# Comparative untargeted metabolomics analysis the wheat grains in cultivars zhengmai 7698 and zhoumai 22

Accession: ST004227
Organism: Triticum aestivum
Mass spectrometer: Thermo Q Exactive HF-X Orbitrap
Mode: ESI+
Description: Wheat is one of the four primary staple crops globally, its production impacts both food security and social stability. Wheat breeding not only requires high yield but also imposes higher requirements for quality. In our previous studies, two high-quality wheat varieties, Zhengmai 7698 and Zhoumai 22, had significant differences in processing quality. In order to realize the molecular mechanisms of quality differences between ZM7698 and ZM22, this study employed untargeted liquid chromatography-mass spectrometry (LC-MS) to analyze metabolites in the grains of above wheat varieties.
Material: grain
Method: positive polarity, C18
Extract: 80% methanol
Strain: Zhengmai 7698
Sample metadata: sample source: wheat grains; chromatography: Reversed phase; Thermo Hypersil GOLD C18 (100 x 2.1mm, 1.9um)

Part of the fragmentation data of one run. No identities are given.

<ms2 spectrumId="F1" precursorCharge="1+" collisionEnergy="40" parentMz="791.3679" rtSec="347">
<moz>110.004 217.110 245.063 289.052 300.964 363.249 381.261 463.301 481.308 525.306 534.197 543.313 747.376 779.197 791.366</moz>
<intensity>5 43 12 7 14 10 8 14 9 35 5 14 16 6 100</intensity>
</ms2>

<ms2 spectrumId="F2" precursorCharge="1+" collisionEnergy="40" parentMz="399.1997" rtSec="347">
<moz>311.219 339.250</moz>
<intensity>100 99</intensity>
</ms2>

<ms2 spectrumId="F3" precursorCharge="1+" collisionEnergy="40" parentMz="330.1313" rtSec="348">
<moz>81.071 137.060 169.084 179.034 185.043 203.053 208.052 215.096 236.048 254.058 269.080 299.092 300.937 300.974 301.073 315.050 315.086 330.132</moz>
<intensity>1 1 1 1 1 1 3 4 1 1 2 1 1 1 1 1 5 100</intensity>
</ms2>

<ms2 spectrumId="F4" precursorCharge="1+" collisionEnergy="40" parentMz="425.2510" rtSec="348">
<moz>64.975 64.978 79.055 90.977 105.071 145.029 151.039 152.042 177.054 216.240 263.127 288.923 293.202 300.940 300.975 301.069 363.215 365.193 381.225 393.226 407.204 425.252</moz>
<intensity>2 6 2 5 2 3 50 3 4 16 3 3 2 3 3 4 2 3 2 12 7 100</intensity>
</ms2>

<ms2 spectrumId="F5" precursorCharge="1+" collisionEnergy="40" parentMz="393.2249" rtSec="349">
<moz>64.978 70.066 72.081 98.976 300.963 357.253 375.214 375.264</moz>
<intensity>33 47 66 26 40 40 60 100</intensity>
</ms2>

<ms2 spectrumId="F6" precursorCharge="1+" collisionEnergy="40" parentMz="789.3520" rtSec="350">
<moz>81.019 300.960 301.014 349.765 361.236 439.405 458.959 523.291 526.635 541.294 625.796 771.336 789.351</moz>
<intensity>9 44 10 11 14 11 12 27 11 10 9 12 100</intensity>
</ms2>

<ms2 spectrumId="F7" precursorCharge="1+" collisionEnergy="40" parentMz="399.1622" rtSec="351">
<moz>215.057 215.083 311.219 339.250 381.259 399.166</moz>
<intensity>27 19 61 59 19 100</intensity>
</ms2>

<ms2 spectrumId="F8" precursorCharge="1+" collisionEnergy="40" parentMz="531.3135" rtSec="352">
<moz>64.978 81.071 124.038 202.900 207.066 215.054 215.187 215.213 227.890 228.252 275.756 287.257 300.965 339.250 415.340 531.317</moz>
<intensity>4 1 1 1 2 2 4 11 1 1 2 1 5 2 1 100</intensity>
</ms2>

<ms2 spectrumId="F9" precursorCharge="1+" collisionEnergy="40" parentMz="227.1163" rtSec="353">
<moz>55.019 69.071 84.960 90.977 93.070 95.086 107.086 121.101 145.102 158.964 163.112 167.071 169.086 195.099 209.115 210.119 213.079 213.099</moz>
<intensity>2 2 3 47 3 3 3 2 2 9 2 3 9 100 74 2 3 5</intensity>
</ms2>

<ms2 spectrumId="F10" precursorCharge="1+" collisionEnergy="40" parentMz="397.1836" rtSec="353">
<moz>239.125 309.204 337.235 367.247 379.245</moz>
<intensity>50 99 100 35 64</intensity>
</ms2>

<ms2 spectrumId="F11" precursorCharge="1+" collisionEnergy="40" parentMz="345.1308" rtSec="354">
<moz>55.055 58.961 60.045 62.982 64.978 69.070 79.055 81.070 95.050 95.086 107.086 145.101 151.039 177.056 211.756 261.147 273.166 281.306 300.974 327.157 327.196 345.130</moz>
<intensity>1 1 1 1 3 1 1 1 2 1 2 1 2 1 1 1 1 1 2 2 1 100</intensity>
</ms2>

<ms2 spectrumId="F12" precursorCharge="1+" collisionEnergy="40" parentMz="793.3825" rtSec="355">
<moz>179.216 215.178 216.200 245.063 300.966 337.166 383.272 465.317 495.509 527.317 749.395 780.912 793.380</moz>
<intensity>9 100 8 9 25 8 9 9 8 22 12 9 76</intensity>
</ms2>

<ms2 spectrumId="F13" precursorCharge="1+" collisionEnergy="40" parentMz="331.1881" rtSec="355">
<moz>64.978 67.055 81.070 91.055 93.070 95.086 107.086 109.064 109.101 137.059 147.116 177.054 185.042 281.085 285.074 299.089 300.958 301.171 313.138 313.176 315.049 316.091</moz>
<intensity>53 38 52 42 31 37 31 39 34 60 34 30 30 33 100 40 55 30 35 53 68 57</intensity>
</ms2>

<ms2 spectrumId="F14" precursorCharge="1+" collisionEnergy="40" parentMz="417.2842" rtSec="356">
<moz>107.049 117.070 123.044 145.065 153.054 155.060 167.070 168.074 173.060 181.050 182.053 205.087 233.081 235.096 387.143 399.263 417.279</moz>
<intensity>1 2 2 2 1 1 37 2 6 12 1 1 2 1 4 2 100</intensity>
</ms2>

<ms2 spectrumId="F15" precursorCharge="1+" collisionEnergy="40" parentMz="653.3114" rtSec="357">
<moz>62.982 99.882 104.992 140.900 177.013 185.042 300.963 345.241 350.998 420.949 439.270 467.296 523.962 527.320 549.297 567.310 609.324</moz>
<intensity>14 8 30 8 9 17 48 9 8 10 8 18 8 100 15 35 52</intensity>
</ms2>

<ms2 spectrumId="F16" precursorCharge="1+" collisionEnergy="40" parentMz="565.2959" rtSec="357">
<moz>58.961 62.982 64.978 103.013 104.992 124.905 145.023 147.003 165.174 230.107 300.914 300.977 361.228 381.260 385.230 399.266 403.233 421.254 441.275 483.290 505.271 565.288</moz>
<intensity>2 9 7 26 5 2 2 35 2 2 2 3 2 14 3 2 2 13 5 12 2 100</intensity>
</ms2>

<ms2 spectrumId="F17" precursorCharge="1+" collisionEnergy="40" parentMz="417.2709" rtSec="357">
<moz>64.978 79.055 107.050 117.070 123.044 145.065 167.070 168.074 173.060 181.049 191.070 205.086 233.081 235.096 259.130 301.176 387.144 388.145 399.263</moz>
<intensity>3 2 5 4 4 8 100 5 16 35 3 4 6 3 2 3 12 2 9</intensity>
</ms2>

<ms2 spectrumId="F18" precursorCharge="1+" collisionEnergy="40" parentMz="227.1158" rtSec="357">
<moz>71.049 81.070 84.960 90.977 93.070 95.050 95.085 107.085 125.095 133.101 143.084 157.101 158.964 167.069 171.116 181.048 195.099 209.115 209.152 213.079 215.185 227.118</moz>
<intensity>3 4 4 100 4 5 3 4 3 2 2 2 20 3 4 3 21 12 3 3 10 68</intensity>
</ms2>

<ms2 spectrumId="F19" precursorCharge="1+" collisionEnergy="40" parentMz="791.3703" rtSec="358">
<moz>166.200 215.106 215.132 259.732 300.950 332.103 363.252 381.259 463.297 525.301 543.305 607.217 747.378 791.359</moz>
<intensity>10 32 100 10 23 11 14 17 13 30 14 11 12 67</intensity>
</ms2>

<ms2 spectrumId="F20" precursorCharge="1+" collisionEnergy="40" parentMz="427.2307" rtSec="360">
<moz>58.961 62.982 64.978 81.070 109.101 197.116 203.052 225.110 289.177 300.973 313.073 335.220 349.200 365.232 369.190 377.229 379.211 395.241 396.241 397.219 409.214 427.226</moz>
<intensity>4 1 6 2 2 4 2 2 2 4 2 1 1 5 2 2 2 44 2 3 10 100</intensity>
</ms2>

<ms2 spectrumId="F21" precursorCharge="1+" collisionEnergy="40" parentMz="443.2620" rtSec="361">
<moz>64.978 95.086 300.963 351.253 381.263 397.228 399.271 411.191 411.238 443.262</moz>
<intensity>2 1 2 1 1 1 2 1 1 100</intensity>
</ms2>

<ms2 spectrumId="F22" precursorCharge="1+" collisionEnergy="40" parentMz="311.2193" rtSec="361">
<moz>55.055 56.965 64.978 69.045 69.071 81.071 84.960 93.070 95.086 105.070 107.086 109.102 121.065 137.060 202.062 275.202 279.019 279.155 293.212 297.103 300.955 311.220</moz>
<intensity>1 1 1 1 1 1 2 2 1 1 1 1 1 2 1 1 1 1 1 1 1 100</intensity>
</ms2>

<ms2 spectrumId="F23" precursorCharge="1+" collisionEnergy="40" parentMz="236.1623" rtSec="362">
<moz>216.798 216.825 236.162</moz>
<intensity>1 1 100</intensity>
</ms2>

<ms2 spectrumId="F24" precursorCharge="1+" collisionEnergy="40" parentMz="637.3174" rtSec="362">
<moz>61.020 64.978 104.993 168.794 177.014 185.042 300.959 332.163 349.269 511.323 512.322 533.311 551.321 593.324</moz>
<intensity>5 6 35 5 6 23 19 6 8 100 8 8 27 32</intensity>
</ms2>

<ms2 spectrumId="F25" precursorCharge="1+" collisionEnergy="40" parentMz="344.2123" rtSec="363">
<moz>55.055 81.071 93.070 95.086 109.065 181.051 194.098 222.116 223.124 237.139 300.164 300.970 301.169 313.105 314.170 327.160 328.181 328.225 329.188 329.230 330.192 344.213</moz>
<intensity>1 1 1 1 1 1 1 1 2 3 1 1 1 2 1 1 15 1 10 1 1 100</intensity>
</ms2>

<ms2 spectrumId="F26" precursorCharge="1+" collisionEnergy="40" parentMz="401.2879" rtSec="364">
<moz>64.978 167.071 215.981 369.097 401.286</moz>
<intensity>2 1 2 1 100</intensity>
</ms2>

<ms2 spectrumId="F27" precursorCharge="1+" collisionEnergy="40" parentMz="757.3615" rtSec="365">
<moz>144.931 184.073 185.042 199.938 217.875 236.776 245.063 289.053 300.954 300.988 309.371 329.244 347.255 483.896 491.300 509.309 551.321 595.306 713.367 739.348 757.361</moz>
<intensity>4 17 26 3 27 3 35 28 8 5 4 29 18 4 19 13 18 13 15 9 100</intensity>
</ms2>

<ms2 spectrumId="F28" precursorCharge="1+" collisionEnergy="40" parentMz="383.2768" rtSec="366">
<moz>64.978 217.148 383.276</moz>
<intensity>1 1 100</intensity>
</ms2>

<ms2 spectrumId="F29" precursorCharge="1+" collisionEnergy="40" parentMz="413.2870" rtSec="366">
<moz>64.978 214.751 239.125 353.235 381.262 382.263 395.241 396.246</moz>
<intensity>5 18 5 8 41 6 100 13</intensity>
</ms2>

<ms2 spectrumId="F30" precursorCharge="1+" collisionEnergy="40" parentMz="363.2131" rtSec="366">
<moz>72.081 90.977 300.955</moz>
<intensity>83 81 100</intensity>
</ms2>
